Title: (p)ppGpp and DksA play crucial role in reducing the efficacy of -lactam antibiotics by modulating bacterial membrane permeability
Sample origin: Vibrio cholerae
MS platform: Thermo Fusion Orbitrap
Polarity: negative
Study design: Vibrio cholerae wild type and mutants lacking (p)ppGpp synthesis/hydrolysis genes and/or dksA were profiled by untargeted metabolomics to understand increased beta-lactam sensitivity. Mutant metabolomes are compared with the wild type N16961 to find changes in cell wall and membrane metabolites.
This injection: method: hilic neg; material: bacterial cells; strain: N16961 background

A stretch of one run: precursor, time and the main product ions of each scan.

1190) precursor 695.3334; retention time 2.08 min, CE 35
[70.9457,57]
[72.9428,51]
[87.9722,66]
[89.9693,43]
[123.9489,42]
[125.9458,43]
[140.9753,100]
[142.9723,89]
[144.9692,31]
[193.9784,42]
[195.9761,63]
[197.9727,37]
[248.9791,32]
[301.9829,31]
[303.9792,27]
[462.9896,22]
[463.9885,25]
[490.4880,25]

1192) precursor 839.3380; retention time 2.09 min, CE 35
[70.9458,73]
[72.9425,67]
[87.9723,80]
[89.9691,64]
[123.9488,43]
[125.9457,67]
[140.9753,92]
[142.9723,100]
[195.9754,62]
[301.9821,44]
[356.9816,47]
[409.9854,53]
[410.9844,36]
[411.9817,37]
[445.9843,41]
[462.9879,42]
[464.3212,44]
[464.9858,82]

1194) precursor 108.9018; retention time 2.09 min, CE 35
[52.0780,15]
[92.9116,17]
[94.9612,15]
[108.9017,100]

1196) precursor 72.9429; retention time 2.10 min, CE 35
[57.0821,98]
[57.3502,86]
[61.1051,95]
[63.0780,90]
[69.9281,100]
[72.9428,92]

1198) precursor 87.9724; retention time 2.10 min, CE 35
[58.9104,83]
[64.0854,78]
[64.5280,100]
[70.2171,76]
[72.1295,82]
[84.2521,89]

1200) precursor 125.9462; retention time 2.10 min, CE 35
[62.7231,57]
[68.9953,100]
[109.8878,64]
[113.4168,50]
[119.6524,48]

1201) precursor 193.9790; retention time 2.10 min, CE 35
[70.9457,100]
[87.9721,19]
[107.0876,4]
[121.1291,4]

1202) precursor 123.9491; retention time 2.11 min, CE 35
[55.8175,85]
[56.3239,75]
[57.1760,89]
[68.8081,86]
[70.4793,74]
[75.9348,99]
[77.0714,100]
[77.0911,78]
[85.5826,92]
[89.8003,88]
[97.6911,90]
[104.7676,84]
[114.6750,93]

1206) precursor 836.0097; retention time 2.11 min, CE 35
[70.9457,83]
[72.9426,32]
[87.9722,67]
[89.9691,43]
[123.9486,38]
[125.9457,35]
[140.9755,100]
[142.9724,46]
[193.9785,40]
[195.9752,57]
[354.9858,29]
[407.9885,29]
[435.4895,32]
[444.6554,40]
[462.3237,31]
[462.9892,58]
[479.9907,55]
[480.6567,33]

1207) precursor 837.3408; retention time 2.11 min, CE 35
[70.9458,100]
[72.9427,52]
[87.9723,75]
[89.9691,43]
[123.9487,32]
[125.9458,36]
[140.9755,65]
[142.9725,69]
[193.9783,26]
[195.9759,57]
[248.9786,25]
[354.9848,24]
[356.9817,28]
[408.9869,24]
[409.9858,30]
[436.4872,25]
[462.9888,42]
[480.6573,27]

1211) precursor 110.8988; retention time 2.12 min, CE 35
[50.4177,28]
[51.3641,24]
[52.3550,24]
[55.6625,27]
[57.5400,23]
[59.4782,27]
[62.6709,25]
[63.3988,25]
[94.8297,23]
[101.8535,31]
[104.2298,26]
[110.8985,100]

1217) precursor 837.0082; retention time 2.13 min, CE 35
[70.9457,86]
[72.9428,53]
[87.9723,86]
[89.9694,45]
[123.9486,38]
[125.9459,49]
[140.9754,100]
[142.9724,73]
[193.9787,39]
[195.9758,46]
[354.9855,40]
[407.9892,38]
[409.9854,40]
[444.6554,31]
[445.3208,35]
[460.9923,34]
[462.9882,54]
[481.3231,33]

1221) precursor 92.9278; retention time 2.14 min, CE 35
[79.9571,59]
[89.9577,65]
[91.1195,64]
[92.9275,100]

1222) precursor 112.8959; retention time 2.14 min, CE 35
[68.9954,100]
[74.9340,7]
[75.2180,7]
[76.6150,7]
[102.3905,7]

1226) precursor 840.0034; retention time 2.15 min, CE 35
[70.9456,63]
[72.9426,70]
[87.9723,76]
[89.9692,47]
[123.9490,31]
[125.9458,57]
[140.9753,55]
[142.9725,100]
[144.9695,30]
[195.9758,41]
[197.9725,39]
[356.9825,35]
[409.9836,33]
[410.9847,38]
[438.4845,34]
[446.6541,29]
[462.9883,37]
[464.9839,36]

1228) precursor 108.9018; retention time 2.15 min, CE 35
[54.3216,18]
[64.9049,21]
[75.2211,18]
[79.9178,17]
[105.7530,21]
[108.9016,100]

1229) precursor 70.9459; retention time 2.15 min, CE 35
[52.2762,56]
[56.9137,69]
[70.9456,100]

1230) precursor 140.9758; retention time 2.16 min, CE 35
[59.0135,100]
[70.9457,96]
[122.1241,14]
[137.1836,15]

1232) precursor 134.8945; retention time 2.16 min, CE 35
[59.0134,2]
[96.0567,2]
[99.9254,38]
[107.0497,2]
[134.8941,100]

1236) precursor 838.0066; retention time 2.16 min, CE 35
[70.9457,100]
[72.9428,76]
[87.9723,83]
[89.9693,58]
[123.9486,40]
[125.9459,49]
[140.9753,98]
[142.9722,93]
[193.9788,34]
[195.9758,60]
[301.9817,34]
[355.9834,52]
[408.9864,44]
[409.9862,40]
[436.4867,39]
[445.3206,38]
[462.9888,70]
[464.9858,35]

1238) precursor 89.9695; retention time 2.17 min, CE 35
[56.0630,68]
[56.4168,70]
[57.9113,67]
[62.4554,100]
[85.1329,73]
[88.2816,74]

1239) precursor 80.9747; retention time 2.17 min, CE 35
[53.6125,83]
[58.3932,91]
[65.6796,100]
[65.9343,98]
[66.3590,80]
[71.7761,84]
[78.8244,92]
[79.1661,86]

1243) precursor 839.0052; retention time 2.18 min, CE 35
[70.9457,94]
[72.9428,83]
[87.9724,72]
[89.9691,55]
[123.9488,34]
[125.9458,49]
[140.9754,97]
[142.9723,100]
[144.9691,44]
[195.9755,67]
[248.9794,33]
[356.9824,46]
[407.9881,35]
[409.9853,34]
[410.9847,31]
[445.9871,44]
[464.9868,45]
[481.3228,37]

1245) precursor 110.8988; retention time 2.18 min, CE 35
[55.6465,25]
[55.6814,23]
[58.8152,25]
[59.5344,31]
[75.0083,33]
[85.1866,25]
[90.2011,29]
[108.7002,23]
[110.8985,100]

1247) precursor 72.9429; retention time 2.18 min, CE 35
[59.0280,89]
[59.6509,91]
[68.3375,100]
[70.8139,78]

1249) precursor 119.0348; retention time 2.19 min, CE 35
[59.0135,100]

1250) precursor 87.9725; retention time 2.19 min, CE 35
[52.6424,83]
[61.9671,100]
[63.7637,95]
[72.5798,91]

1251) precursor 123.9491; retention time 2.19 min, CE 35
[50.2308,93]
[57.1414,85]
[68.7393,95]
[78.3355,91]
[90.4777,88]
[94.7004,86]
[95.5497,100]
[103.1078,89]
[118.8062,91]

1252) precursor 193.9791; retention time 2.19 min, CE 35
[52.0636,5]
[67.0910,5]
[70.9457,100]
[72.0493,5]
[87.9723,30]

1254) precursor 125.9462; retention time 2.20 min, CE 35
[54.2570,74]
[59.5899,74]
[64.5951,79]
[65.4950,91]
[77.5951,100]
[89.0294,82]
[89.7183,81]
[120.9761,81]

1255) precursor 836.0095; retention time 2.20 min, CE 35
[70.9458,87]
[72.9426,35]
[87.9722,68]
[123.9490,42]
[125.9459,44]
[140.9754,100]
[142.9726,66]
[193.9785,39]
[195.9755,41]
[301.9821,36]
[355.9848,33]
[356.9818,29]
[407.9886,48]
[408.9864,37]
[409.9863,39]
[435.4898,30]
[462.9885,49]
[480.6556,38]

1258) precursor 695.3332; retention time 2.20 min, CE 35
[70.9457,47]
[72.9427,39]
[87.9722,48]
[89.9692,34]
[123.9490,38]
[125.9461,39]
[140.9754,69]
[142.9725,100]
[144.9695,31]
[193.9789,31]
[195.9757,61]
[197.9725,31]
[248.9789,33]
[301.9815,21]
[303.9786,24]
[409.9853,18]
[464.9873,22]
[490.4892,22]

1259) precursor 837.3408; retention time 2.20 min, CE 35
[70.9457,100]
[72.9428,69]
[87.9722,78]
[89.9693,48]
[123.9488,41]
[125.9459,48]
[140.9755,88]
[142.9725,89]
[193.9788,46]
[195.9757,51]
[356.9841,42]
[409.9861,52]
[445.3205,38]
[445.9869,39]
[462.9889,65]
[463.9862,39]
[480.6568,41]
[481.3245,54]

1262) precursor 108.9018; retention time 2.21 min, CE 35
[63.9946,25]
[67.9405,26]
[68.9198,20]
[108.9015,100]

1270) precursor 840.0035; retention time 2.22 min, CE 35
[70.9456,81]
[72.9428,100]
[87.9723,93]
[89.9691,69]
[125.9457,66]
[140.9753,89]
[142.9724,96]
[144.9695,40]
[193.9788,46]
[195.9756,81]
[358.9789,42]
[409.9857,52]
[428.9843,39]
[446.6522,45]
[464.9857,50]
[465.9854,37]
[481.9867,50]
[483.3197,65]

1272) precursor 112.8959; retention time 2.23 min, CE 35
[68.9954,100]
[78.9009,5]
[80.7812,5]
[91.7178,4]
[94.1225,5]
[95.7302,4]
[99.6870,5]
[107.2580,5]

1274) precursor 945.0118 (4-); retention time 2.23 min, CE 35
[70.9457,100]
[72.9428,83]
[87.9722,69]
[89.9694,50]
[123.9488,29]
[125.9457,40]
[140.9751,35]
[142.9725,58]
[426.9870,21]
[427.6534,21]
[444.6544,24]
[462.9887,38]
[463.6549,33]
[464.3213,24]
[479.9912,23]
[480.6570,23]
[481.9886,28]
[588.6599,24]

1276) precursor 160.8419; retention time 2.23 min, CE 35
[52.9899,17]
[71.0134,31]
[81.0005,20]
[87.0084,26]
[99.0083,36]
[160.8417,100]

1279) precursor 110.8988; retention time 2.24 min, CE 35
[56.9066,25]
[62.0319,27]
[66.9877,26]
[75.0083,80]
[110.8985,100]

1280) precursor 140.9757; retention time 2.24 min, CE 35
[59.0135,100]
[68.9149,16]
[70.9457,90]
[96.0445,16]
[105.9295,15]

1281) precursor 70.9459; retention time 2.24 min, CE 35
[51.9528,61]
[52.9680,61]
[64.4483,82]
[67.1896,67]
[70.9455,100]

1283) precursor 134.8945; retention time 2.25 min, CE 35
[54.9979,3]
[59.9544,2]
[62.0559,2]
[67.0750,3]
[78.0255,3]
[99.9255,41]
[134.8942,100]

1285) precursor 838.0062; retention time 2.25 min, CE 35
[70.9457,99]
[72.9428,57]
[87.9723,75]
[89.9693,60]
[123.9488,44]
[125.9459,43]
[140.9754,88]
[142.9725,100]
[193.9786,32]
[195.9757,46]
[354.9852,29]
[356.9831,29]
[409.9850,65]
[445.9869,41]
[462.9881,49]
[463.6542,29]
[464.9850,30]
[480.6575,28]

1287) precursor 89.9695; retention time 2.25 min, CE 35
[52.0242,100]
[55.9440,75]
[58.0254,93]
[60.0184,94]
[60.0407,94]
[62.9504,70]
[64.9165,72]
[70.0019,73]
[70.0697,85]
[71.9375,81]
[71.9673,80]
[72.0286,70]
[75.0868,77]
[76.1010,72]
[77.0850,80]
[80.9913,78]
[82.9536,79]
[87.9652,78]

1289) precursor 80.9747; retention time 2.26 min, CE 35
[56.4093,76]
[72.7872,91]
[75.0671,89]
[75.8671,100]

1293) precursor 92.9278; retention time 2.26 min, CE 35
[58.1930,47]
[65.7851,45]
[71.2515,51]
[71.2670,48]
[79.4762,48]
[92.9276,100]

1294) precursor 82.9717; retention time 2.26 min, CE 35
[52.7591,82]
[59.9393,95]
[60.0698,100]
[62.8020,93]
[63.5363,95]
[67.2836,92]

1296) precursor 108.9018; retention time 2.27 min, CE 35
[51.0191,13]
[51.0206,16]
[61.0120,15]
[64.0071,15]
[108.9015,100]

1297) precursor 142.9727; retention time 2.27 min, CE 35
[58.0636,33]
[59.0134,46]
[65.0909,33]
[67.0152,33]
[72.9426,100]
[93.9687,33]
[104.9090,39]
[109.0739,35]
[135.8187,38]
[139.1315,32]

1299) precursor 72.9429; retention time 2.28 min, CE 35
[52.7383,82]
[61.6103,90]
[61.8528,79]
[66.6671,100]
[69.6085,86]
[72.9427,91]

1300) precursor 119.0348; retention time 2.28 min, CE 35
[59.0135,100]

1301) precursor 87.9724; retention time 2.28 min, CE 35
[54.0138,100]
[57.8341,98]

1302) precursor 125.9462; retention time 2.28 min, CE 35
[66.0675,82]
[68.9953,100]
[97.9980,78]
[110.9439,96]

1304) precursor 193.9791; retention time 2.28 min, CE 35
[70.9457,100]
[87.9722,31]
[122.1243,4]
[158.0816,6]
[161.8741,4]

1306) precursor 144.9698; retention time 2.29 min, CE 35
[72.9426,100]
[74.9398,50]
[81.0340,49]
[83.0498,100]
[99.0811,54]
[101.0602,91]

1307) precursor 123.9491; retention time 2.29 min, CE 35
[54.8917,75]
[61.9783,80]
[64.1111,81]
[64.3642,76]
[70.3345,79]
[70.7653,81]
[71.8272,89]
[102.2611,82]
[110.1803,100]

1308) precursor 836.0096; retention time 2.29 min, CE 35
[70.9457,94]
[72.9426,47]
[87.9722,97]
[89.9692,37]
[123.9487,64]
[140.9755,100]
[142.9725,72]
[193.9786,32]
[195.9756,54]
[354.9850,40]
[355.9839,34]
[407.9886,46]
[408.9854,52]
[426.9870,36]
[444.6557,33]
[462.9891,60]
[479.9893,38]
[480.6568,55]

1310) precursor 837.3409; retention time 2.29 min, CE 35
[70.9457,100]
[72.9428,49]
[87.9723,53]
[89.9693,50]
[123.9489,40]
[125.9458,35]
[140.9755,89]
[142.9724,82]
[193.9788,30]
[195.9756,58]
[301.9818,32]
[354.9856,28]
[356.9820,40]
[409.9852,48]
[445.3221,33]
[462.9891,40]
[463.6558,52]
[481.9876,29]

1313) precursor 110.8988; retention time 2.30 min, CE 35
[54.8928,20]
[56.8914,19]
[62.0378,27]
[66.0264,21]
[75.0083,69]
[88.9010,23]
[110.8985,100]

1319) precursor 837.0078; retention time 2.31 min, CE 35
[70.9457,100]
[72.9426,56]
[87.9722,88]
[89.9691,45]
[123.9487,60]
[125.9458,43]
[140.9755,89]
[142.9725,86]
[193.9784,49]
[195.9756,61]
[407.9889,40]
[409.9863,55]
[444.6554,40]
[462.3239,48]
[462.9883,65]
[463.6541,38]
[480.6553,65]
[481.3239,43]

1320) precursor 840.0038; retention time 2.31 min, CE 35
[70.9456,92]
[72.9426,94]
[87.9721,64]
[89.9691,71]
[125.9458,55]
[140.9752,78]
[142.9722,100]
[144.9693,50]
[195.9753,41]
[197.9725,48]
[248.9785,38]
[303.9796,48]
[357.9807,33]
[447.3202,33]
[462.9874,42]
[463.9894,32]
[464.9854,71]
[483.3200,32]

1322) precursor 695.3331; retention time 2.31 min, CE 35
[70.9457,59]
[72.9426,47]
[87.9723,67]
[89.9691,38]
[125.9457,35]
[140.9753,94]
[142.9726,100]
[144.9693,32]
[193.9785,32]
[195.9757,72]
[197.9727,30]
[248.9790,38]
[303.9788,32]
[436.4879,31]
[462.9882,34]
[463.9847,50]
[464.9857,39]
[490.4893,34]

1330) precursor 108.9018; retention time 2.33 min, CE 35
[52.3223,12]
[54.5228,15]
[54.6373,17]
[68.2034,16]
[81.6023,15]
[83.8776,13]
[108.9015,100]

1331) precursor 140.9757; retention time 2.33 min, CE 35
[59.0135,100]
[68.9271,5]
[70.9456,10]
[72.0025,5]
[80.8737,5]
[86.1094,6]
[99.0800,5]
[127.0118,4]

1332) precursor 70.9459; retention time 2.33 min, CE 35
[55.9204,100]

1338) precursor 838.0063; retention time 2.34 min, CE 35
[64.9636,47]
[70.9455,53]
[72.9428,84]
[76.9186,58]
[87.9720,89]
[109.0836,44]
[125.9463,58]
[140.9754,100]
[142.9721,65]
[195.9755,70]
[231.1705,49]
[402.3614,53]
[404.7277,47]
[436.4882,73]
[445.3206,78]
[463.6560,53]
[534.3695,53]

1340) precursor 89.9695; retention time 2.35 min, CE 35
[51.5802,100]
[52.0463,75]
[60.3329,83]
[62.7250,82]
[64.1113,77]
[64.9805,75]
[67.3051,73]
[69.5465,73]
[75.5667,78]

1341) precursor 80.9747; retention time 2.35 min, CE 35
[51.5444,100]
[56.2559,98]
[78.8502,100]

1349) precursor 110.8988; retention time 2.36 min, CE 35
[51.9351,19]
[70.9500,21]
[80.9648,33]
[110.8984,100]

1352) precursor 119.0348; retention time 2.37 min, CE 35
[59.0135,100]

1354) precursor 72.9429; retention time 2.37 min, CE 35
[50.5850,83]
[52.8548,91]
[54.6753,100]
[59.0287,93]
[70.7605,87]

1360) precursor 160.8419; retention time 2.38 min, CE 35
[58.9673,6]
[59.0134,15]
[71.0134,13]
[99.0083,11]
[105.0134,6]
[115.1311,6]
[132.0578,6]
[160.8416,100]

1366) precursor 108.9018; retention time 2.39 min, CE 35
[83.0991,50]
[91.0364,45]
[102.9398,47]
[108.9014,100]

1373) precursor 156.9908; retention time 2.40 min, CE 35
[59.0135,100]
